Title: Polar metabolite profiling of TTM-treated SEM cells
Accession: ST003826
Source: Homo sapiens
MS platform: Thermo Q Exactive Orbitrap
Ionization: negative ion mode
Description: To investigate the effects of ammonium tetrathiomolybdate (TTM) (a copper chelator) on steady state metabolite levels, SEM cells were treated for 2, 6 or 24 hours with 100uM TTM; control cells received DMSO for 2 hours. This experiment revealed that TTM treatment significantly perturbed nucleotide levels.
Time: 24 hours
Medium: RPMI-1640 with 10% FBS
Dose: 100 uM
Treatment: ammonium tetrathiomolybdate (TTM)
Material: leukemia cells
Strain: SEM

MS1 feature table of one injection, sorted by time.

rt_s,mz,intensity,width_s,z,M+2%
1114,112.985,4.0e5,8,-,-
1114,481.886,4.0e5,21,-,-
1114,692.783,3.6e5,11,-,-
1114,372.893,3.4e5,18,-,-
1114,420.864,2.5e5,9,-,-
1114,710.273,2.5e5,13,-,-
1114,878.211,2.3e5,21,-,-
1114,222.926,2.1e5,26,-,-
1114,171.956,2.1e5,9,-,-
1116,309.950,2.7e6,24,-,-
1116,738.758,2.5e6,17,1,-
1116,449.860,2.1e6,17,-,-
1116,401.369,2.0e6,20,-,-
1116,211.952,1.7e6,25,-,-
1116,253.926,1.3e6,21,-,-
1116,399.883,1.0e6,20,-,-
1116,864.721,9.4e5,14,-,-
1116,560.316,7.3e5,8,-,-
1116,163.994,6.5e5,28,-,-
1116,666.280,5.8e5,18,2,-
1116,522.862,5.3e5,20,-,-
1116,100.987,5.1e5,28,-,-
1116,156.955,5.1e5,18,-,-
1116,165.973,3.8e5,16,-,-
1116,595.817,3.8e5,16,-,-
1116,772.247,3.8e5,20,2,-
1116,138.999,2.7e5,25,-,-
1116,207.953,2.5e5,23,-,-
1116,314.918,2.3e5,10,-,-
1116,103.028,2.2e5,16,-,-
1116,174.954,2.1e5,18,-,-
1116,540.818,2.0e5,18,-,-
1117,237.932,3.0e6,25,1,-
1117,124.001,1.6e6,17,-,-
1117,102.990,4.3e5,29,-,-
1117,168.973,4.2e5,32,-,-
1117,305.919,4.1e5,18,-,-
1117,99.043,3.8e5,25,-,-
1117,732.093,3.6e5,29,-,-
1117,590.814,3.4e5,18,-,-
1117,172.963,2.7e5,13,-,-
1117,352.862,2.0e5,20,-,-
1118,165.040,1.9e6,5,-,-
1118,364.990,1.6e6,5,-,-
1118,106.996,1.6e6,5,-,-
1118,167.960,7.7e5,29,-,-
1118,219.968,5.2e5,7,-,-
1118,157.012,4.9e5,7,-,-
1118,138.015,2.7e5,22,-,-
1118,389.876,2.5e5,15,-,-
1119,162.954,1.0e6,12,-,-
1119,124.971,5.1e5,28,-,-
1119,185.976,4.7e5,21,-,-
1119,226.017,4.1e5,21,-,-
1119,931.191,2.5e5,14,-,-
1120,191.950,2.1e5,17,-,-
1120,388.887,2.1e5,15,-,-
1121,767.416,2.8e5,29,-,-
1122,683.441,3.2e5,12,-,-
1122,205.007,2.9e5,29,-,-
1125,966.013,2.0e5,15,-,-
1126,96.988,2.7e6,9,-,-
1128,200.957,2.4e5,50,-,-
1128,845.226,2.1e5,10,-,-
1134,946.667,3.3e5,12,-,-
1134,799.728,2.1e5,10,-,-
1135,106.041,4.0e5,12,-,-
1135,693.764,3.8e5,10,-,-
1135,640.780,3.4e5,12,-,-
1135,673.768,3.0e5,12,-,-
1135,746.745,2.9e5,12,-,-
1135,567.801,2.6e5,10,-,-
1135,832.713,2.4e5,8,-,-
1135,701.751,2.3e5,9,-,-
1136,726.749,3.3e5,10,-,-
1136,359.870,2.4e5,23,-,-
1138,116.959,2.3e6,6,-,-
1138,522.805,7.9e5,27,-,-
1138,355.872,6.7e5,18,-,-
1138,840.703,6.2e5,10,1,-
1138,620.785,3.2e5,12,-,-
1138,779.732,2.8e5,13,-,-
1139,456.834,1.3e6,27,-,-
1139,408.854,9.1e5,15,1,-
1139,628.771,6.8e5,16,1,-
1139,375.869,5.4e5,15,-,-
1139,562.799,5.0e5,22,-,-
1139,734.736,4.1e5,14,1,-
1139,648.767,2.0e5,16,-,-
1140,416.841,2.8e6,27,1,6
1140,636.758,2.4e5,14,-,-
1140,681.755,2.0e5,12,-,-
1142,80.012,3.2e6,13,-,-
1142,293.898,3.8e5,22,-,-
1143,138.941,3.4e6,12,-,-
1143,350.870,3.3e6,25,1,7
1143,284.898,4.2e5,21,-,-
1143,161.957,3.3e5,20,-,-
1143,288.895,3.2e5,21,-,-
1143,750.712,2.9e5,28,-,-
1143,328.849,2.5e5,20,-,-
1143,253.906,2.1e5,22,-,-
1145,538.779,4.9e5,34,-,-
1145,644.745,4.4e5,33,-,-
1145,856.677,2.9e5,32,-,-
1145,578.773,2.7e5,36,-,-
1146,135.030,3.2e6,42,-,-
1146,432.815,1.2e6,31,1,-
1146,472.808,6.5e5,32,-,-
1146,363.859,3.5e5,37,-,-
1147,182.931,3.2e6,22,1,7
1147,139.975,2.3e6,25,-,-
1147,260.879,2.2e6,18,-,-
1147,160.949,2.0e6,27,1,-
1147,326.851,1.6e6,21,1,-
1147,95.986,1.6e6,25,-,-
1147,366.844,1.3e6,22,1,-
1147,72.970,8.5e5,24,-,-
1147,200.942,6.9e5,21,-,-
1147,156.952,3.8e5,24,-,-
1147,198.905,3.4e5,16,-,-
1147,342.825,3.3e5,19,-,-
1147,262.877,2.8e5,19,-,-
1147,140.939,2.6e5,21,-,-
1148,220.887,2.6e6,18,1,13
1148,448.789,3.5e5,27,-,-
1148,382.818,3.0e5,20,-,-
1148,187.934,2.7e5,20,-,-
1148,488.782,2.7e5,26,-,-
1148,276.853,2.4e5,18,-,-
1152,554.754,2.1e5,27,-,-
1152,660.719,2.0e5,24,-,-
1155,106.041,3.5e5,5,-,-
1155,424.828,3.4e5,33,-,-
1155,872.650,2.4e5,28,-,-
1194,172.958,3.2e6,23,-,-
